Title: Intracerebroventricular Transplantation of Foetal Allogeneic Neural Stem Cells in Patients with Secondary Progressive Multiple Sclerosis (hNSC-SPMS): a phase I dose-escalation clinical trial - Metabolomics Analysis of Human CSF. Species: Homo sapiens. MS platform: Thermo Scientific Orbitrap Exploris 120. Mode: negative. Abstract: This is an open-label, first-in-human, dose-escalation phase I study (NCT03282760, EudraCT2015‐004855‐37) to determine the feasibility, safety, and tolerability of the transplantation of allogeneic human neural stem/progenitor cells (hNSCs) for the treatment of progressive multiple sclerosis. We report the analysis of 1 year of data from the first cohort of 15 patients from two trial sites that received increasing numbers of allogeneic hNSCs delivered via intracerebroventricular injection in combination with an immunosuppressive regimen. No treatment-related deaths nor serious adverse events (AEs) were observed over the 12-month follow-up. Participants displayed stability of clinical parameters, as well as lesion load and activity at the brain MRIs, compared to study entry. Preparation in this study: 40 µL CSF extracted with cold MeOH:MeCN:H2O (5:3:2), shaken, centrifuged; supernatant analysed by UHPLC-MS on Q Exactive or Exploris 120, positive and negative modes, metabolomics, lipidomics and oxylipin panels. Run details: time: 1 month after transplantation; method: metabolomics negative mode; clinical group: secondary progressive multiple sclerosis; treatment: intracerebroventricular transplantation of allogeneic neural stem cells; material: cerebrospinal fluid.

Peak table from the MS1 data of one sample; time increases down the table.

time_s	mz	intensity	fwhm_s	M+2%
214	679.5469	8.1e4	6	-
214	341.1740	5.8e5	12	-
214	92.0216	1.0e5	5	-
215	857.0927	6.8e5	2	91
215	149.0096	6.4e5	5	-
215	167.0377	5.0e5	4	-
215	80.9168	4.2e5	2	-
215	803.1061	3.3e5	2	-
215	821.1164	2.4e5	2	66
215	884.1115	9.8e4	2	62
215	498.0927	3.6e5	17	-
215	795.1469	3.2e5	3	72
215	968.2238	2.3e5	5	-
215	969.2246	2.3e5	4	-
215	669.1207	2.1e5	2	-
215	678.5527	1.1e5	12	-
215	952.2346	8.6e4	5	-
215	731.0670	7.1e4	1	-
215	418.3441	6.9e4	5	-
215	735.1441	2.9e5	2	84
215	136.8632	2.8e5	14	-
215	371.0659	2.4e5	2	18
215	971.2235	8.1e4	4	-
215	176.8842	6.9e4	9	-
215	579.0703	6.8e4	4	-
215	118.9695	1.0e5	10	-
215	74.9907	9.7e4	3	-
215	215.0328	7.1e4	12	-
215	171.8319	7.1e4	5	-
216	126.9646	6.6e5	7	-
216	116.9724	2.6e5	24	-
216	343.1710	2.5e5	11	-
216	83.0251	1.4e5	1	-
216	316.0794	1.1e5	4	-
216	173.0456	6.6e4	6	-
216	871.1090	8.3e4	5	-
216	162.8662	7.1e4	7	-
216	449.3404	1.2e5	3	-
216	201.9575	8.8e4	5	-
216	84.9931	7.4e4	4	-
217	112.9857	1.3e6	3	-
217	118.9183	7.7e5	3	-
217	138.8602	6.6e4	6	-
217	160.8693	6.4e4	5	-
217	953.2330	6.2e4	6	-
217	174.8871	1.9e5	17	-
217	256.8463	1.9e5	16	-
217	748.1482	1.0e6	2	47
217	685.1518	6.2e5	2	55
217	803.0870	4.7e5	2	40
217	505.0512	3.6e5	2	26
217	667.1411	3.1e5	2	49
217	214.8593	8.9e4	6	-
218	295.2643	1.6e5	2	-
218	523.0621	1.1e5	2	-
218	216.8538	7.3e5	15	-
218	862.0761	6.9e4	3	-
218	132.8679	1.1e6	19	-
218	134.8649	6.0e5	18	-
218	806.1346	3.6e5	2	60
218	167.8367	2.1e5	10	-
218	217.8539	1.7e5	21	-
218	861.0751	7.8e4	2	-
218	95.9523	6.4e4	2	-
218	115.0037	4.9e5	6	-
218	158.8709	3.0e5	10	-
218	169.8336	1.6e5	9	-
218	160.8680	1.4e5	2	-
218	113.9914	7.8e4	1	-
218	160.9356	7.2e4	2	-
219	349.0552	6.4e4	16	-
219	125.8991	3.5e5	14	-
219	803.1051	2.3e5	2	-
219	407.2656	1.1e5	1	-
219	589.3365	1.1e5	3	-
219	241.0740	1.1e5	1	-
219	425.0710	9.3e4	11	-
219	147.9465	8.5e4	2	-
219	198.9317	6.2e4	1	-
219	125.9003	6.0e5	8	-
219	804.1054	3.0e5	1	52
219	835.1324	1.5e5	1	-
219	535.4132	8.6e4	3	-
219	223.7983	8.1e4	2	-
219	837.1297	7.6e4	1	-
219	84.9512	7.2e4	2	-
219	241.2173	6.7e4	12	-
219	824.1456	8.2e5	2	-
219	732.1177	3.0e5	2	-
219	731.0666	2.2e5	3	-
219	653.0889	1.4e5	1	-
219	222.1249	1.1e5	11	-
219	160.0377	1.1e5	22	-
219	115.0401	6.8e4	1	-
220	825.1457	7.3e5	2	29
220	879.0854	6.6e5	2	70
220	761.1498	4.4e5	2	56
220	92.0216	4.0e5	1	-
220	857.0929	3.9e5	2	64
220	821.1167	3.2e5	2	75
220	443.2421	2.8e5	19	-
220	599.0603	2.7e5	1	-
220	733.1175	2.7e5	2	-
220	731.1213	2.7e5	2	-
220	753.1028	2.2e5	2	-
220	581.1040	1.6e5	5	-
220	653.4590	9.8e4	8	-
220	163.0395	7.1e4	2	-
220	510.3650	5.5e5	19	-
220	465.1097	2.0e5	4	-
220	522.0832	1.5e5	5	-
220	581.0483	1.3e5	2	-
220	237.0983	1.1e5	2	-
220	785.6702	8.0e4	2	-
220	159.9393	6.6e5	16	-
221	112.9881	9.3e5	2	-
221	800.1961	4.7e5	4	-
221	226.0616	4.0e5	3	-
221	801.1973	3.9e5	3	-
221	247.0438	3.3e5	3	-
221	576.1615	2.6e5	4	-
221	160.9371	2.2e5	2	-
221	512.3615	2.1e5	5	-
221	159.9424	1.2e5	10	-
221	501.0871	1.2e5	2	-
221	808.1928	1.1e5	3	-
221	655.4564	7.6e4	2	-
221	387.0972	1.4e6	4	-
221	579.1611	1.3e6	2	20
221	817.2123	1.3e6	3	65
221	299.0988	1.2e6	5	-
221	136.8917	8.2e5	15	-
221	243.0533	7.3e5	3	-
221	373.0452	6.3e5	7	-
221	277.0514	6.1e5	3	-
221	299.0264	5.5e5	3	-
221	241.0392	5.3e5	3	-
221	78.9189	4.9e5	15	-
221	156.9447	3.6e5	5	-
221	419.1515	3.6e5	5	-
221	127.8973	2.9e5	11	-
221	135.8948	2.9e5	14	-
221	468.2895	2.6e5	2	-
221	173.0251	2.6e5	4	-
221	801.1607	2.0e5	3	-
221	375.0421	1.6e5	6	-
221	74.9900	1.5e5	4	-
221	137.8919	1.4e5	2	-
221	447.0641	4.5e5	4	-
221	321.0627	4.2e5	4	-
221	781.0946	2.5e5	3	-
221	445.2392	2.5e5	3	-
221	389.0767	2.0e5	4	-
221	114.0197	1.3e5	6	-
221	150.0091	9.3e5	3	-
221	365.1640	4.5e5	4	-
221	617.4821	3.5e5	6	-
221	315.0579	3.2e5	4	-
221	112.9551	2.1e5	6	-
221	169.0345	1.8e5	4	-
221	821.2114	1.4e5	3	-
221	173.0455	9.9e4	3	-
222	275.0543	1.2e6	4	-
222	226.0286	4.4e5	4	-
222	389.0940	3.1e5	3	-
222	846.2030	2.3e5	4	-
222	421.1482	2.2e5	4	-
222	300.0435	1.8e5	4	-
222	82.9541	1.7e5	8	-
222	298.0463	9.9e5	4	-
222	74.9908	5.9e5	4	-
222	92.0216	4.7e5	3	-
222	99.9257	4.1e5	5	-
222	132.9002	1.8e5	5	-
222	93.0013	1.5e5	5	-
222	467.2866	8.2e5	8	-
222	167.0451	4.9e5	2	-
222	317.0724	3.8e5	3	-
222	521.0828	3.6e5	5	-
222	820.2111	3.4e5	3	-
222	316.0794	2.8e5	4	-
222	93.0189	2.5e5	5	-
222	227.0219	2.1e5	5	-
222	407.2655	2.0e5	6	-
222	253.0753	1.7e5	1	-
222	433.0666	8.1e4	5	-
222	745.1178	3.8e5	3	52
222	677.1050	3.5e5	2	-
222	581.0497	1.7e5	3	-
222	448.0639	1.6e5	6	-
222	534.3543	1.2e5	6	-
223	118.9328	5.7e5	8	-
223	523.0620	3.8e5	2	-
223	299.0809	2.2e5	25	-
223	655.0687	2.1e5	3	-
223	748.1477	1.3e6	2	46
223	803.0871	1.2e6	2	54
223	655.1229	4.6e5	2	34
223	761.1496	3.1e5	2	-
223	931.1306	2.3e5	4	-
